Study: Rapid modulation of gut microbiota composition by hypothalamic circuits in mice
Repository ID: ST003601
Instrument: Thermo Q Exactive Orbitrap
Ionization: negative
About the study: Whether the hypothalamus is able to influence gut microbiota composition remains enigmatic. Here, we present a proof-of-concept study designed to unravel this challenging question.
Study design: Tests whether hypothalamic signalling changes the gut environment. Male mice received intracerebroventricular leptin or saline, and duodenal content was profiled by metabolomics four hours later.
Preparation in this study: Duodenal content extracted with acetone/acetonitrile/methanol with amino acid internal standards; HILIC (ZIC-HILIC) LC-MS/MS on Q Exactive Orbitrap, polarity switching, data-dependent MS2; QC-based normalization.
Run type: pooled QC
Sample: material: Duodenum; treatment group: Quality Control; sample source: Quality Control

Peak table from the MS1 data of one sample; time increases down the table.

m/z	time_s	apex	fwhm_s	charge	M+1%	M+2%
543.2616	113	1.1e5	16	-	-	-
639.4120	113	9.5e4	16	-	-	-
886.5560	113	6.4e4	59	-	-	-
517.2829	113	6.3e4	20	-	-	-
127.0413	113	5.8e4	20	-	-	-
72.9931	113	5.0e4	26	-	-	-
121.0308	113	3.9e4	43	-	-	-
276.0908	113	3.7e4	20	-	-	-
180.8798	116	5.7e5	13	-	-	-
223.0095	116	4.9e5	13	-	-	-
222.0120	116	4.2e5	13	-	-	-
399.0393	116	4.1e5	13	-	-	-
360.1487	116	2.3e5	13	-	-	-
425.0911	116	1.2e5	20	-	-	-
91.9909	116	1.1e5	10	-	-	-
158.0105	116	5.2e4	53	-	-	-
227.1041	120	3.8e5	10	-	-	-
367.0868	120	3.0e5	23	-	-	-
165.0428	120	1.3e5	26	-	-	-
175.0257	123	4.3e5	20	-	-	-
291.0355	123	2.7e5	13	-	-	-
127.0049	123	2.5e5	20	-	-	-
130.0238	123	2.3e5	10	-	-	-
157.0139	123	2.0e5	26	-	-	-
101.0255	123	1.7e5	23	-	-	-
100.0131	123	1.7e5	16	-	-	-
368.9368	123	1.4e5	13	-	-	-
247.0756	123	1.4e5	13	-	-	-
235.0649	123	1.3e5	16	-	-	-
172.0275	123	8.2e4	115	-	-	-
140.0114	123	8.1e4	131	-	-	-
73.9707	123	7.5e4	76	-	-	-
91.0184	123	4.1e4	43	-	-	-
249.0252	126	4.9e5	20	-	-	-
478.3170	126	2.4e5	20	-	-	-
385.0202	126	2.1e5	13	-	-	-
383.1713	126	1.7e5	17	-	-	-
525.2515	126	1.4e5	13	-	-	-
862.6643	126	1.4e5	13	-	-	-
385.0806	126	1.2e5	10	-	-	-
366.9397	126	1.2e5	17	-	-	-
361.1510	126	5.0e4	17	-	-	-
90.9916	126	4.1e4	92	-	-	-
229.0865	126	4.0e4	33	-	-	-
305.0700	129	6.7e5	13	-	-	-
865.5059	129	6.4e5	13	1	60	20
532.2434	129	6.0e5	17	-	-	-
289.0861	129	3.9e5	10	-	-	-
442.2302	129	2.3e5	10	1	26	-
117.0570	129	1.5e5	53	-	-	-
515.3045	129	7.2e4	27	-	-	-
378.1597	129	7.1e4	20	-	-	-
224.0569	133	5.1e5	10	-	-	-
464.3015	133	4.8e5	17	-	-	-
631.3499	133	3.5e5	27	1	36	-
308.1019	133	3.0e5	10	-	-	-
106.0422	133	2.2e5	13	-	-	-
529.2829	133	1.7e5	17	-	-	-
277.0862	133	1.2e5	13	-	-	-
531.2992	133	8.9e4	40	-	-	-
399.1663	133	5.4e4	13	-	-	-
181.0516	136	6.7e5	10	-	-	-
491.2280	136	5.3e5	13	-	-	-
349.0025	136	4.4e5	13	-	-	-
144.9246	136	4.2e5	105	-	-	-
376.1438	136	4.1e5	17	-	-	-
100.9346	136	2.3e5	20	-	-	-
330.1670	136	1.9e5	17	-	-	-
442.1908	136	1.2e5	13	-	-	-
645.3289	136	1.0e5	20	-	-	-
237.0258	136	5.7e4	20	-	-	-
375.2756	136	5.6e4	43	-	-	-
229.0129	136	4.8e4	20	-	-	-
319.1398	139	6.0e5	13	-	-	-
253.0176	139	3.6e5	13	-	-	-
182.9827	139	3.5e5	40	-	-	-
229.1196	139	3.3e5	10	-	-	-
202.0729	139	2.8e5	16	-	-	-
225.9854	139	2.4e5	13	-	-	-
209.0133	139	2.2e5	13	-	-	-
366.1437	139	2.0e5	13	-	-	-
249.0077	139	1.7e5	13	-	-	-
390.1957	139	1.7e5	20	-	-	-
215.1041	139	1.5e5	13	-	-	-
356.1539	139	1.3e5	20	-	-	-
374.1277	139	1.3e5	13	-	-	-
173.0465	139	1.2e5	26	-	-	-
153.0316	139	6.4e4	53	-	-	-
139.0160	139	4.0e4	39	-	-	-
351.0181	143	6.2e5	13	-	-	-
146.0470	143	5.2e5	13	-	-	-
276.0724	143	4.7e5	10	-	-	-
178.0003	143	4.5e5	10	-	-	-
242.9469	143	4.0e5	13	-	-	-
388.1801	143	3.8e5	16	1	17	-
150.9815	143	3.6e5	17	-	-	-
134.8664	143	3.6e5	49	-	-	-
295.0493	143	3.1e5	13	-	-	-
347.1351	143	2.8e5	16	-	-	-
381.2284	143	2.4e5	20	-	-	-
244.9437	143	2.4e5	17	-	-	-
450.1978	143	2.3e5	23	-	-	-
793.5048	143	2.1e5	17	-	-	-
298.9993	143	2.1e5	10	-	-	-
214.9296	143	2.0e5	13	-	-	-
417.2136	143	2.0e5	13	-	-	-
136.8643	143	1.8e5	53	-	-	-
233.0127	143	1.7e5	16	-	-	-
245.1142	143	1.6e5	13	-	-	-
152.9785	143	1.4e5	13	-	-	-
289.0199	143	1.3e5	13	-	-	-
191.0204	143	9.4e4	13	-	-	-
369.0651	143	9.2e4	13	-	-	-
126.0209	143	9.1e4	72	-	-	-
177.0415	143	8.4e4	33	-	-	-
439.0702	143	8.2e4	20	-	-	-
427.2342	143	7.0e4	20	-	-	-
169.0153	143	7.0e4	26	-	-	-
102.0207	143	6.9e4	26	-	-	-
162.8951	143	5.4e4	33	-	-	-
85.0048	143	4.1e4	49	-	-	-
334.1330	146	3.9e5	17	-	-	-
223.0576	146	2.6e5	13	-	-	-
503.2132	146	2.2e5	10	-	-	-
423.1794	146	2.2e5	13	-	-	-
540.3359	146	2.0e5	17	-	-	-
271.0471	146	2.0e5	10	-	-	-
463.1543	146	1.7e5	13	-	-	-
89.0224	146	1.4e5	53	-	-	-
376.1802	146	1.3e5	17	-	-	-
373.1504	146	9.0e4	17	-	-	-
174.0781	146	8.8e4	33	-	-	-
88.9885	146	5.5e4	36	-	-	-
203.0205	149	3.5e5	13	-	-	-
538.3200	149	2.8e5	20	1	36	-
445.2081	149	1.6e5	13	-	-	-
357.1780	149	1.6e5	16	-	-	-
112.9910	149	9.0e4	72	-	-	-
162.0320	149	5.6e4	33	-	-	-
164.0477	149	5.2e4	76	-	-	-
212.9799	149	4.9e4	49	-	-	-
228.9013	149	3.8e4	95	-	-	-
262.0024	153	4.4e5	13	-	-	-
367.0132	153	4.2e5	16	-	-	-
271.0044	153	3.7e5	20	-	-	-
182.9980	153	3.2e5	105	-	-	-
254.0153	153	3.1e5	46	-	-	-
237.0805	153	2.7e5	16	-	-	-
381.1364	153	2.1e5	13	-	-	-
84.9912	153	2.0e5	219	-	-	-
579.3907	153	1.6e5	13	-	-	-
413.2179	153	1.5e5	16	-	-	-
183.0004	153	1.2e5	46	-	-	-
229.0097	153	9.6e4	88	-	-	-
389.2185	153	7.9e4	17	-	-	-
607.3481	153	6.6e4	13	-	-	-
140.9874	153	5.0e4	46	-	-	-
151.9999	153	4.5e4	79	-	-	-
346.1332	153	4.3e4	23	-	-	-
233.0606	153	4.0e4	30	-	-	-
554.3165	156	5.7e5	16	1	27	-
145.0518	156	5.5e5	13	-	-	-
130.9312	156	4.9e5	16	-	-	-
190.0189	156	4.8e5	13	-	-	-
771.5203	156	4.8e5	13	1	48	24
245.9842	156	4.7e5	13	-	-	-
83.0255	156	4.4e5	53	-	-	-
169.0516	156	4.0e5	53	1	12	-
401.2044	156	4.0e5	16	-	-	-
144.9930	156	3.7e5	56	-	-	-
105.0205	156	3.6e5	16	-	-	-
236.0052	156	3.5e5	13	-	-	-
431.2290	156	3.5e5	20	1	19	-
231.9319	156	3.4e5	53	-	-	-
208.9864	156	3.4e5	13	-	-	-
207.0515	156	3.1e5	13	-	-	-
84.0096	156	2.9e5	13	-	-	-
224.0417	156	2.9e5	10	-	-	-
427.1977	156	2.8e5	16	1	20	-
202.0728	156	2.3e5	16	-	-	-
237.0442	156	2.2e5	13	-	-	-
142.0520	156	1.9e5	23	-	-	-
251.0596	156	1.6e5	20	-	-	-
221.0306	156	1.6e5	23	-	-	-
139.0049	156	1.6e5	13	-	-	-
183.0053	156	1.5e5	102	-	-	-
492.2427	156	1.3e5	26	1	52	-
159.0674	156	1.2e5	13	-	-	-
545.2776	156	1.2e5	33	-	-	-
265.1476	156	1.1e5	16	-	-	-
79.9567	156	1.1e5	33	-	-	-
84.9436	156	1.1e5	26	-	-	-
368.1177	156	1.1e5	13	-	-	-
275.0707	156	1.1e5	16	-	-	-
116.9299	156	1.1e5	46	-	-	-
72.9932	156	1.1e5	26	-	-	-
136.9926	156	1.0e5	16	-	-	-
325.1841	156	9.7e4	13	-	-	-
348.1492	156	9.6e4	20	-	-	-
165.0314	156	9.6e4	56	-	-	-
